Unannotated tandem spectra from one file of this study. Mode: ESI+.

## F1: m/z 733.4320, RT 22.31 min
733.0863 <72>
733.5339 <100>
733.7589 <71>

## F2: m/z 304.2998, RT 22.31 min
304.3002 <100>
304.3405 <6>

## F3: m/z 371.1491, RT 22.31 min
371.1478 <100>
371.1605 <18>
371.1873 <5>

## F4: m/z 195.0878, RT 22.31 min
195.0877 <100>
195.0973 <15>
195.1097 <3>
195.1204 <5>
195.1364 <1>
195.1479 <1>
195.1604 <1>
195.1777 <1>

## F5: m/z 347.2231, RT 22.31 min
347.2252 <100>

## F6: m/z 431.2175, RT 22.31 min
431.2182 <100>
431.2621 <5>
431.3068 <2>
431.3725 <1>
431.4059 <1>
431.4936 <1>
431.6617 <1>

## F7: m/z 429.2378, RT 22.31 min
429.2393 <100>
429.2532 <33>
429.2740 <5>
429.2851 <5>
429.3311 <2>
429.3562 <1>

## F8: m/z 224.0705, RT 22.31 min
224.0700 <91>
224.0757 <100>
224.0880 <27>

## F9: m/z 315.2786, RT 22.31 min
315.2798 <100>
315.2948 <23>
315.3127 <5>
315.3191 <6>

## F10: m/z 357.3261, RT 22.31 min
357.3262 <100>
357.3632 <6>
357.4101 <2>

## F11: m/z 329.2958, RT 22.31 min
329.2957 <100>
329.3044 <25>

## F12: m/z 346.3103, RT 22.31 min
346.3107 <100>
346.3493 <4>
346.3897 <1>
346.7912 <1>

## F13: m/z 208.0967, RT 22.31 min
208.0959 <100>
208.1188 <5>
208.1557 <1>
208.1742 <1>
208.1891 <1>

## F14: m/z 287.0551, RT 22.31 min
287.0555 <100>
287.0688 <30>

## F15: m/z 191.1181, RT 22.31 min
191.1181 <100>
191.1395 <5>
191.1748 <1>
191.1906 <1>
191.2207 <1>

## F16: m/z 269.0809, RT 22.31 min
269.0811 <100>
269.0924 <19>
269.1077 <6>
269.1179 <5>
269.1478 <1>
269.1642 <2>

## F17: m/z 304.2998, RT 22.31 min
304.3007 <100>
304.3352 <5>

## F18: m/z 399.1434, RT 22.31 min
399.2013 <10>
399.2125 <8>
399.2704 <60>
399.2982 <77>
399.3119 <100>
399.3419 <4>
399.3511 <8>
399.3832 <4>

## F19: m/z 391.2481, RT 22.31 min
391.2478 <100>
391.2606 <21>
391.2932 <5>
391.3524 <1>
391.3934 <1>

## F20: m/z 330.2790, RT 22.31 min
330.2794 <100>
330.2915 <13>
330.3163 <5>

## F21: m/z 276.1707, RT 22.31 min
276.1729 <100>

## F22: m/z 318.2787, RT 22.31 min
318.2791 <100>
318.2866 <26>
318.2925 <25>
318.3051 <7>
318.3170 <8>

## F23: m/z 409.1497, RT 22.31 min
409.1487 <100>
409.1635 <14>
409.1843 <4>
409.1954 <3>
409.2418 <1>

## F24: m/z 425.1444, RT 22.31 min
425.1419 <100>
425.1533 <31>
425.2172 <9>
425.6071 <11>

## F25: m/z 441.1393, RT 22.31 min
441.1340 <100>
441.1465 <29>
441.1525 <21>
441.2456 <38>
441.3514 <45>

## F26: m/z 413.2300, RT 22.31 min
413.2298 <100>
413.2626 <4>
413.2761 <4>
413.3173 <1>
413.3319 <1>
413.3641 <1>

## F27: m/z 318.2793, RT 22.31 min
318.2801 <100>

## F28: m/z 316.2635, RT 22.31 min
316.2639 <100>
316.2751 <19>
316.2920 <3>
316.3051 <5>
316.3431 <1>
316.3584 <1>
316.3747 <1>

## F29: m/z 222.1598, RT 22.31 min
222.1601 <100>
222.1678 <26>
222.1719 <24>

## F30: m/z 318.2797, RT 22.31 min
318.2781 <100>
318.2896 <14>
318.3029 <3>
318.3170 <3>

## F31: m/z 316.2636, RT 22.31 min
316.2630 <100>

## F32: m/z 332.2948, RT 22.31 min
332.2972 <100>

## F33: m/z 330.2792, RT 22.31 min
330.2810 <100>
330.2953 <25>

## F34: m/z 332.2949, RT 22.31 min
332.2934 <100>

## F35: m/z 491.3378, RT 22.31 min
491.3370 <100>
491.3860 <7>
491.6547 <1>
491.7284 <1>

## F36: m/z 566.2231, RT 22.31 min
566.2219 <100>
566.2740 <8>
566.3781 <1>
566.4279 <3>

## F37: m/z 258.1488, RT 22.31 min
258.1494 <100>
258.1816 <6>
258.2313 <2>
